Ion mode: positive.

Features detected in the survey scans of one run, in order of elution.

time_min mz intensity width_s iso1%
4.21 186.962 3.0e1 7 -
4.22 177.054 1.3e1 4 -
4.22 184.977 6.4e0 4 -
4.22 187.980 4.1e0 2 -
4.23 757.224 3.1e1 5 -
4.23 115.967 1.0e1 10 -
4.23 111.523 6.1e0 4 -
4.24 110.018 1.4e1 8 -
4.24 158.004 1.9e1 4 -
4.24 159.966 1.3e1 5 -
4.24 100.505 7.1e0 6 -
4.24 171.145 3.0e0 5 -
4.25 139.987 6.3e0 5 -
4.26 102.018 8.1e0 3 -
4.26 151.037 5.1e0 3 -
4.29 1836.376 3.8e1 2 -
4.29 619.125 2.4e1 4 -
4.29 694.084 1.8e1 4 -
4.29 614.628 1.2e1 3 -
4.31 115.964 1.1e1 6 -
4.32 128.953 3.5e1 5 -
4.32 158.000 1.9e1 7 -
4.32 338.087 1.3e1 3 -
4.34 581.158 2.0e1 3 -
4.36 141.961 3.1e1 5 -
4.37 612.161 1.3e1 3 -
4.37 159.957 7.1e0 4 -
4.39 472.028 1.8e1 3 -
4.39 799.135 1.7e1 3 -
4.39 772.190 1.5e1 3 -
4.39 102.011 1.0e1 6 -
4.41 1574.407 2.8e1 3 -
4.41 809.187 2.1e1 3 -
4.41 1465.298 4.2e1 3 -
4.41 680.088 4.2e1 4 -
4.41 724.102 1.1e1 5 -
4.41 846.115 7.6e0 4 -
4.42 664.093 3.2e1 5 -
4.42 623.136 1.0e1 3 -
4.46 186.959 3.4e1 11 -
4.47 159.963 1.1e1 3 -
4.47 100.506 9.0e0 8 -
4.48 611.166 3.4e1 3 -
4.51 169.979 1.6e1 7 -
4.52 593.150 2.3e1 10 -
4.52 374.227 1.9e1 3 -
4.52 156.970 1.1e1 4 -
4.52 111.522 5.1e0 5 -
4.52 577.152 2.3e1 6 -
4.52 716.124 1.7e1 2 -
4.53 112.015 1.8e1 8 -
4.53 143.964 8.1e0 3 -
4.54 279.176 3.4e1 3 -
4.54 114.973 1.1e1 8 -
4.54 515.242 4.1e0 3 -
4.57 626.174 3.1e1 4 -
4.57 406.059 2.1e1 3 -
4.59 756.196 2.7e1 5 -
4.59 115.967 1.0e1 5 -
4.61 611.167 2.3e1 6 -
4.61 139.987 7.1e0 4 -
4.62 582.153 2.0e1 2 -
4.63 163.132 2.5e1 4 -
4.64 112.962 1.1e1 6 -
4.64 117.940 9.1e0 5 -
4.64 139.025 4.1e0 3 -
4.66 565.147 1.3e1 5 -
4.68 186.959 4.2e1 13 -
4.68 112.013 2.2e1 4 -
4.68 608.387 1.4e1 3 -
4.68 100.510 1.1e1 11 -
4.74 596.177 2.0e1 6 -
4.76 114.971 1.3e1 4 -
4.79 100.507 1.4e1 4 -
4.80 757.228 9.1e0 4 -
4.81 141.962 4.0e1 3 -
4.81 111.980 1.6e1 5 -
4.82 115.967 1.1e1 6 -
4.84 678.088 3.9e1 3 -
4.84 428.068 3.5e1 4 -
4.85 815.187 3.5e1 3 -
4.85 944.109 1.4e1 3 -
4.86 1624.355 3.4e1 3 91
4.86 1572.415 3.0e1 3 -
4.86 1286.243 6.1e0 3 -
4.87 813.664 1.7e1 4 -
4.87 853.137 9.1e0 5 -
4.87 1257.270 8.1e0 3 -
4.88 824.641 1.9e1 4 -
4.88 405.077 1.5e1 5 -
4.88 178.052 8.1e0 4 -
4.89 1256.287 1.0e1 4 -
4.90 385.136 3.9e1 4 -
4.90 413.065 3.8e1 3 -
4.91 112.016 1.9e1 19 -
4.92 141.960 3.6e1 3 -
4.92 117.962 5.2e0 2 -
4.93 111.526 7.1e0 4 -
4.94 207.065 1.9e1 4 -
4.95 158.002 2.3e1 13 -
